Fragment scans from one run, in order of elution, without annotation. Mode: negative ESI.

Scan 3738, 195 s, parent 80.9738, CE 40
mz = [51.806]
intensity = [100]

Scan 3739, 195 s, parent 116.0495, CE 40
mz = [116.050, 100.925, 99.925, 73.028, 62.962]
intensity = [46, 10, 100, 9, 2]

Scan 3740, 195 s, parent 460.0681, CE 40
mz = [460.068, 303.089, 296.863, 279.037, 274.857, 261.028, 217.989, 185.003, 149.961, 147.965, 129.954]
intensity = [100, 11, 6, 14, 7, 10, 11, 7, 7, 44, 13]

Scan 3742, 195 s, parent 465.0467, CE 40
mz = [465.045, 311.029, 303.111, 257.041, 240.007, 238.010, 220.002, 217.987, 200.019, 198.032, 192.004, 186.005, 185.005, 181.004, 166.993, 157.994, 147.966, 138.998, 129.997, 111.987, 95.994, 72.008]
intensity = [100, 6, 4, 3, 3, 8, 8, 12, 3, 10, 4, 5, 55, 9, 6, 3, 3, 9, 4, 6, 4, 7]

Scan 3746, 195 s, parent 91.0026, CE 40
mz = [80.153, 70.389, 60.389, 56.941]
intensity = [85, 77, 100, 92]

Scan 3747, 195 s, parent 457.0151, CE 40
mz = [457.016, 411.062, 330.991, 303.107, 275.984, 240.010, 238.011, 222.001, 220.998, 219.985, 218.989, 217.986, 194.002, 192.008, 185.004, 181.006, 162.054, 149.962, 147.965, 135.941, 131.952, 129.955]
intensity = [100, 3, 4, 5, 2, 4, 7, 7, 2, 11, 3, 13, 2, 3, 2, 2, 2, 9, 11, 2, 4, 3]

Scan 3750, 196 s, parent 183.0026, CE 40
mz = [183.002, 139.012, 64.884]
intensity = [100, 69, 11]

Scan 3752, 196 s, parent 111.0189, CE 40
mz = [111.019]
intensity = [100]

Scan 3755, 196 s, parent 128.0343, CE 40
mz = [128.034, 104.430, 88.039, 81.757, 53.112]
intensity = [100, 12, 17, 13, 11]

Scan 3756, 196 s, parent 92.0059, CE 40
mz = [91.645]
intensity = [100]

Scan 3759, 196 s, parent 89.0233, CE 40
mz = [89.023, 87.007, 71.013]
intensity = [100, 2, 2]

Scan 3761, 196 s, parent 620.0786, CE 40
mz = [620.076, 524.392, 421.034, 303.124, 257.042, 219.992, 212.995, 200.026, 198.033, 185.005, 183.004, 181.006, 162.056, 137.017, 72.008, 68.895]
intensity = [100, 4, 7, 7, 5, 4, 8, 5, 11, 14, 4, 11, 8, 4, 11, 4]

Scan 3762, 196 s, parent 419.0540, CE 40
mz = [419.054, 241.781, 219.998, 200.028, 198.033, 181.005, 162.056, 137.015, 125.015, 72.008]
intensity = [31, 5, 5, 6, 100, 26, 5, 6, 9, 14]

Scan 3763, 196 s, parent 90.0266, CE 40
mz = [90.027, 64.930, 62.030, 51.038]
intensity = [100, 11, 10, 10]

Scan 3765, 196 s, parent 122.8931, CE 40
mz = [122.893, 112.240, 98.625, 91.324, 58.640]
intensity = [100, 8, 8, 7, 8]

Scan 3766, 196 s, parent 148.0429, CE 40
mz = [120.954, 104.959, 92.959, 70.682, 54.216]
intensity = [100, 35, 25, 19, 18]

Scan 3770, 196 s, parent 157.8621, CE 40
mz = [157.862, 141.868, 131.984, 131.005, 130.983, 127.869, 125.872, 122.894, 116.928, 115.920, 114.987, 102.988, 100.932, 86.993, 80.883, 74.879, 70.998]
intensity = [53, 6, 7, 7, 100, 19, 39, 17, 7, 13, 18, 33, 11, 19, 3, 3, 13]

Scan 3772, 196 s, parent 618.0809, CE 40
mz = [618.079, 421.033, 295.913, 257.043, 202.035, 198.032, 185.005, 181.006, 125.015, 116.048, 72.008]
intensity = [100, 6, 7, 10, 8, 23, 27, 20, 7, 6, 10]

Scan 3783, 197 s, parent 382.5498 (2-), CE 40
mz = [382.551, 339.075, 236.984, 134.046, 124.664, 99.948, 78.959]
intensity = [27, 19, 16, 100, 17, 16, 90]

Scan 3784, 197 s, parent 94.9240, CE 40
mz = [94.924, 79.956, 78.958, 68.083]
intensity = [16, 12, 100, 3]

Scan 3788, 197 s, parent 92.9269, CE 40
mz = [92.927, 54.228, 53.484, 52.435]
intensity = [100, 14, 14, 14]

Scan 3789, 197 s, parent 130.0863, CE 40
mz = [130.086, 107.131, 102.986, 85.064, 66.881]
intensity = [100, 6, 8, 12, 6]

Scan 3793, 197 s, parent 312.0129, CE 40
mz = [312.013, 303.068, 284.019, 238.014, 220.003, 218.988, 217.986, 214.245, 200.027, 198.031, 192.005, 181.005, 159.991, 158.995, 157.993, 139.983, 129.999, 125.015, 111.988, 102.987, 95.993, 83.993]
intensity = [91, 5, 6, 15, 15, 4, 14, 4, 4, 11, 4, 9, 6, 11, 100, 21, 6, 5, 14, 5, 4, 7]

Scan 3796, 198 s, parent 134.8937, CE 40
mz = [134.894, 99.924, 92.024]
intensity = [100, 4, 21]

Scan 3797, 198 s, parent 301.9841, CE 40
mz = [301.985, 273.990, 255.978, 240.010, 239.013, 238.013, 222.001, 221.007, 220.002, 218.989, 217.986, 192.006, 149.962, 148.966, 147.965, 131.952, 129.954, 116.049, 110.926, 110.024, 101.959, 92.959]
intensity = [100, 10, 4, 7, 4, 33, 6, 4, 34, 9, 47, 14, 17, 10, 82, 8, 28, 4, 5, 4, 12, 7]

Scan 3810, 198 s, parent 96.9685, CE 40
mz = [83.024, 79.956, 78.958]
intensity = [2, 9, 100]

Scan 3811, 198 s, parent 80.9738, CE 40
mz = [57.849]
intensity = [100]

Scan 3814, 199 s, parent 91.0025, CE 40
mz = [62.447]
intensity = [100]

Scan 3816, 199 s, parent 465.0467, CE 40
mz = [465.046, 238.013, 220.001, 217.983, 211.116, 198.032, 186.007, 185.004, 181.004, 166.994, 139.000, 72.007]
intensity = [100, 7, 8, 11, 5, 8, 5, 62, 8, 6, 6, 9]

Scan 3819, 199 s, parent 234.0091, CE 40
mz = [212.698]
intensity = [100]

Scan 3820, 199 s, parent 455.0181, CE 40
mz = [455.018, 370.444, 328.993, 238.014, 220.000, 218.989, 217.986, 192.007, 185.002, 181.009, 147.964, 129.954]
intensity = [100, 3, 7, 15, 15, 4, 22, 7, 3, 4, 21, 6]

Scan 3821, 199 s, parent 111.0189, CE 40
mz = [111.019, 80.089, 61.969]
intensity = [100, 16, 16]

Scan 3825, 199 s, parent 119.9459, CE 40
mz = [92.958, 90.474, 80.151, 61.987, 55.815, 51.294]
intensity = [17, 8, 7, 100, 9, 7]

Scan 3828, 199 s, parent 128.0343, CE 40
mz = [128.035, 85.029, 50.345]
intensity = [100, 17, 10]

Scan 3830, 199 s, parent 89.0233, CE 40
mz = [89.023, 87.008, 73.106, 71.013]
intensity = [100, 2, 1, 3]

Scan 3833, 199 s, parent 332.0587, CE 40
mz = [303.100, 279.964, 155.843, 80.068]
intensity = [100, 76, 70, 70]

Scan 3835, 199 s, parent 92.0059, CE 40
mz = [65.183]
intensity = [100]

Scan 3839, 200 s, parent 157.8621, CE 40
mz = [157.862, 131.984, 130.983, 127.869, 125.872, 122.894, 116.070, 115.919, 114.988, 102.988, 100.933, 86.993, 70.998, 61.987]
intensity = [17, 6, 100, 4, 11, 3, 10, 4, 16, 31, 4, 18, 7, 3]

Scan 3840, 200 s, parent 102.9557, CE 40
mz = [100.078, 97.189, 56.513]
intensity = [91, 100, 99]

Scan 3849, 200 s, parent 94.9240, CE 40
mz = [94.924, 79.956, 78.958, 52.987]
intensity = [17, 10, 100, 3]

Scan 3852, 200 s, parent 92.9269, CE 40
mz = [92.927]
intensity = [100]

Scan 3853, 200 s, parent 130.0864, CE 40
mz = [130.086, 102.988, 86.992, 85.066, 59.998]
intensity = [100, 21, 6, 7, 7]

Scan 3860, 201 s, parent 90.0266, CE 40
mz = [90.027, 74.180, 72.512, 60.714]
intensity = [100, 13, 15, 13]

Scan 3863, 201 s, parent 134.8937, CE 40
mz = [134.894, 109.077, 99.925, 94.936, 92.024]
intensity = [100, 2, 4, 2, 26]

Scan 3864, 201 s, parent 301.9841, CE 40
mz = [301.984, 273.989, 240.007, 239.015, 238.013, 222.000, 220.002, 218.987, 218.026, 217.985, 192.008, 149.962, 148.966, 147.992, 147.965, 131.951, 129.954, 125.018, 116.050, 110.925, 101.959, 92.959]
intensity = [100, 8, 8, 9, 35, 9, 36, 9, 5, 45, 11, 17, 10, 4, 85, 9, 27, 6, 5, 7, 11, 8]

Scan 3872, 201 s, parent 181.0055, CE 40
mz = [181.005, 163.039, 146.970, 145.860, 143.864, 137.015, 136.983, 135.043, 119.049, 92.918, 61.987]
intensity = [100, 43, 44, 16, 34, 58, 17, 38, 25, 35, 40]

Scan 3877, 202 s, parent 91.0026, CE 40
mz = [58.885, 50.866]
intensity = [100, 92]

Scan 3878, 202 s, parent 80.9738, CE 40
mz = [62.029, 52.110]
intensity = [100, 87]

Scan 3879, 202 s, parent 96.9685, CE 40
mz = [79.956, 78.958, 66.091]
intensity = [10, 100, 2]

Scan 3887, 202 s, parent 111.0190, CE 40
mz = [111.019, 65.487, 53.631]
intensity = [100, 17, 15]

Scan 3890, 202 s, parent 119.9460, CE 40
mz = [92.959, 90.583, 81.297, 70.048, 61.987]
intensity = [26, 8, 7, 7, 100]

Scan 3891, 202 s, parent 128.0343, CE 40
mz = [128.034, 104.578, 62.819]
intensity = [100, 13, 10]

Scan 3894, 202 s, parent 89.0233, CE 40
mz = [89.023, 87.008, 71.013]
intensity = [100, 2, 3]

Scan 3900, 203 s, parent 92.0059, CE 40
mz = [58.109, 53.161]
intensity = [96, 100]

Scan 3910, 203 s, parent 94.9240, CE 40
mz = [94.924, 79.956, 78.958]
intensity = [20, 11, 100]

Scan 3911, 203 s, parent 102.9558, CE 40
mz = [93.320, 88.977, 80.151]
intensity = [75, 70, 100]

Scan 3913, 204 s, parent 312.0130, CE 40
mz = [312.014, 284.020, 238.013, 220.000, 218.986, 217.986, 200.023, 198.034, 181.006, 159.992, 158.995, 157.994, 140.986, 139.983, 129.999, 125.015, 111.988, 102.987, 95.994, 83.993]
intensity = [85, 6, 9, 7, 5, 13, 4, 12, 6, 6, 13, 100, 5, 23, 8, 4, 16, 6, 5, 8]

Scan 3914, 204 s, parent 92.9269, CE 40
mz = [92.927]
intensity = [100]

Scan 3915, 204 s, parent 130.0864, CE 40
mz = [130.086, 102.988, 88.039]
intensity = [100, 25, 11]

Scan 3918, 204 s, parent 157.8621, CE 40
mz = [157.863, 141.867, 131.984, 131.004, 130.983, 127.869, 125.872, 122.893, 116.070, 115.920, 114.988, 103.989, 102.988, 100.933, 86.993, 70.998, 61.987]
intensity = [14, 2, 7, 2, 100, 3, 9, 3, 2, 3, 17, 3, 33, 3, 21, 10, 7]

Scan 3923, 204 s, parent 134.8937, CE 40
mz = [134.894, 99.925, 92.024]
intensity = [100, 5, 25]

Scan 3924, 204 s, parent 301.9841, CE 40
mz = [301.984, 273.987, 240.010, 239.014, 238.013, 221.998, 220.003, 218.988, 217.986, 192.007, 179.142, 165.931, 149.962, 148.966, 147.965, 131.950, 129.954, 110.925, 101.959, 92.959, 76.965]
intensity = [100, 7, 7, 9, 28, 4, 34, 10, 44, 13, 4, 6, 19, 10, 80, 5, 33, 6, 10, 4, 6]

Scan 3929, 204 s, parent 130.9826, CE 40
mz = [115.920, 102.987, 71.905]
intensity = [89, 100, 27]

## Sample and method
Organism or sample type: Homo sapiens
Mass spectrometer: Thermo Orbitrap Exploris 120
Run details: method: negative ion mode, C18; material: whole blood; chromatography: Reversed phase; ACQUITY UPLC BEH C18 (100 x 2.1mm,1.7um)
Study: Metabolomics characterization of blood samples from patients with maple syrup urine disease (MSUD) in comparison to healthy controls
